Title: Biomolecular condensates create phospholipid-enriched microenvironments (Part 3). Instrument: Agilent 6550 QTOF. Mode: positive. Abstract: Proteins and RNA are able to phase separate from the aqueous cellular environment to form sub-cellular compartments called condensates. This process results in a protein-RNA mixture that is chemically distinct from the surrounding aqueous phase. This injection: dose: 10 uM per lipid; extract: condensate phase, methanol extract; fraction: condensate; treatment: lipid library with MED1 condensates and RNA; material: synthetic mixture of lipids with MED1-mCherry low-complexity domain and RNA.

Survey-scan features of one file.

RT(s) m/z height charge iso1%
1537 212.211 2.2e3 - -
1537 330.254 2.2e3 - -
1537 975.172 2.1e3 - -
1537 263.237 1.8e3 - -
1538 335.233 2.3e4 - -
1538 381.239 1.1e4 - -
1538 355.295 6.7e3 - -
1538 315.228 5.0e3 - -
1538 327.221 2.8e3 - -
1538 463.365 2.3e3 - -
1538 127.113 2.2e3 - -
1538 267.267 1.9e3 - -
1539 198.160 2.4e4 - -
1539 149.129 1.5e4 - -
1539 143.117 1.3e4 - -
1539 129.102 1.1e4 - -
1539 699.056 1.0e4 - -
1539 130.097 8.7e3 - -
1539 313.247 7.5e3 - -
1539 212.175 6.4e3 - -
1539 317.115 5.0e3 - -
1539 88.076 4.6e3 - -
1539 218.943 3.6e3 - -
1540 38.962 3.1e4 - -
1540 130.159 2.8e4 - -
1540 406.966 2.2e4 - -
1540 125.108 1.8e4 - -
1540 339.312 1.6e4 - -
1540 383.026 1.5e4 - -
1540 139.122 1.4e4 - -
1540 206.141 1.3e4 - -
1540 395.339 1.2e4 - -
1540 238.147 1.1e4 - -
1540 210.150 1.1e4 - -
1540 242.284 1.0e4 - -
1540 119.119 1.0e4 - -
1540 126.103 9.5e3 - -
1540 363.157 9.4e3 - -
1540 208.086 8.8e3 - -
1540 444.922 8.4e3 - -
1540 196.144 7.5e3 - -
1540 737.012 7.3e3 - -
1540 495.416 6.0e3 - -
1540 774.968 5.9e3 - -
1540 140.119 5.8e3 - -
1540 421.922 4.4e3 - -
1540 441.262 4.0e3 - -
1541 124.112 3.1e4 - -
1541 118.123 2.9e4 - -
1541 86.096 2.6e4 - -
1541 138.128 2.3e4 - -
1541 128.118 2.2e4 - -
1541 110.097 1.9e4 - -
1541 192.138 1.7e4 - -
1541 113.107 1.6e4 - -
1541 97.075 1.5e4 - -
1541 142.134 1.5e4 - -
1541 123.092 1.4e4 - -
1541 481.400 1.1e4 1 40
1541 109.075 1.1e4 - -
1541 154.134 1.1e4 - -
1541 383.966 9.8e3 - -
1541 151.123 9.3e3 - -
1541 273.049 8.8e3 - -
1541 87.092 8.0e3 - -
1541 132.102 6.4e3 - -
1541 101.107 6.3e3 - -
1541 168.147 6.1e3 - -
1541 161.131 5.6e3 - -
1541 108.081 5.4e3 - -
1541 224.166 5.2e3 - -
1541 234.151 4.8e3 - -
1541 205.156 4.5e3 - -
1541 189.134 4.4e3 - -
1542 176.140 3.1e4 1 16
1542 117.113 2.9e4 - -
1542 74.096 1.8e4 - -
1542 147.117 1.7e4 - -
1542 90.091 1.6e4 - -
1542 322.238 1.0e4 - -
1542 398.291 9.5e3 - -
1542 85.075 8.8e3 - -
1542 171.185 8.8e3 - -
1542 162.129 8.4e3 - -
1542 114.103 6.6e3 - -
1542 721.038 5.8e3 - -
1542 60.080 4.4e3 - -
1542 399.321 3.1e3 - -
1543 661.100 2.3e4 1 26
1543 100.087 2.0e4 - -
1543 379.182 1.4e4 - -
1543 119.089 1.4e4 - -
1543 683.082 8.8e3 - -
1543 449.338 7.7e3 - -
1543 129.063 7.3e3 - -
1543 299.232 7.1e3 - -
1543 341.243 7.1e3 - -
1543 324.216 7.0e3 - -
1543 285.218 6.5e3 - -
1543 140.143 6.5e3 - -
1543 222.149 5.3e3 - -
1543 368.247 4.9e3 - -
1543 675.116 4.9e3 - -
1543 341.313 4.5e3 - -
1543 370.332 4.3e3 - -
1543 397.342 3.5e3 - -
1544 359.085 1.1e4 - -
1544 371.261 8.9e3 - -
1544 300.219 5.3e3 - -
1544 369.310 5.1e3 - -
1544 316.247 4.0e3 - -
1545 385.269 2.3e4 - -
1545 349.018 9.1e3 - -
1545 211.133 6.7e3 - -
1545 386.267 6.6e3 - -
1545 367.223 6.6e3 - -
1546 314.269 6.6e3 - -
1547 286.274 7.9e3 - -
1548 645.126 3.1e4 - -
1548 968.146 7.0e3 - -
1549 923.013 9.6e3 - -
1549 165.092 7.5e3 - -
1550 223.205 8.8e3 - -
1551 283.226 9.4e3 - -
1551 181.159 9.0e3 - -
1551 239.200 8.3e3 - -
1552 153.091 9.5e3 - -
1553 347.013 1.4e4 - -
1553 209.117 1.0e4 - -
1553 159.071 9.9e3 - -
1553 123.116 8.8e3 - -
1553 271.228 8.3e3 - -
1554 272.258 9.4e3 - -
1555 311.294 9.7e3 - -
1556 115.076 9.7e3 - -
1557 209.190 1.1e4 - -
1557 317.057 1.1e4 - -
1557 183.101 1.0e4 - -
1560 159.074 1.2e4 - -
1560 264.196 1.1e4 - -
1560 157.122 1.1e4 - -
1561 195.102 1.1e4 - -
1561 139.111 1.0e4 - -
1564 343.230 1.1e4 - -
1565 243.195 1.0e4 - -
1566 421.334 1.1e4 - -
1568 181.122 1.1e4 - -
1569 267.195 1.2e4 - -
1570 195.137 1.4e4 - -
1571 218.139 1.2e4 - -
1572 129.054 1.1e4 - -
1573 269.210 1.4e4 - -
1573 227.128 1.2e4 - -
1574 250.112 1.3e4 - -
1574 167.106 1.2e4 - -
1576 358.222 1.4e4 - -
1578 209.154 1.5e4 - -
1578 155.071 1.2e4 - -
1578 225.185 1.2e4 - -
1579 295.200 1.3e4 - -
1579 229.180 1.3e4 - -
1579 251.237 1.2e4 - -
1580 218.139 1.3e4 - -
1580 199.133 1.3e4 - -
1581 185.117 1.3e4 - -
1582 211.169 1.2e4 - -
1583 297.278 1.4e4 - -
1583 237.106 1.3e4 - -
1584 215.128 1.3e4 - -
1585 255.195 1.4e4 - -
1587 225.185 1.2e4 - -
1587 296.106 1.1e4 - -
1589 171.102 1.2e4 - -
1590 183.137 1.5e4 - -
1590 239.163 1.3e4 - -
1591 278.211 1.4e4 - -
1591 251.236 1.2e4 - -
1596 137.059 1.4e4 - -
1597 313.144 1.5e4 - -
1598 155.070 1.2e4 - -
1603 181.122 1.1e4 - -
1606 211.169 1.1e4 - -
1608 251.236 1.2e4 - -
1611 167.106 1.3e4 - -
1612 241.179 1.5e4 - -
1612 171.102 1.3e4 - -
1613 239.163 1.2e4 - -
1613 195.102 1.1e4 - -
1614 163.039 1.5e4 - -
1614 229.087 1.2e4 - -
1615 225.147 1.3e4 - -
1615 227.128 1.3e4 - -
1615 195.137 1.2e4 - -
1616 371.316 1.5e4 - -
1617 237.221 1.4e4 - -
1622 296.105 1.3e4 - -
1623 159.101 1.2e4 - -
1627 347.013 1.2e4 - -
1628 185.117 1.3e4 - -
1632 167.106 1.2e4 - -
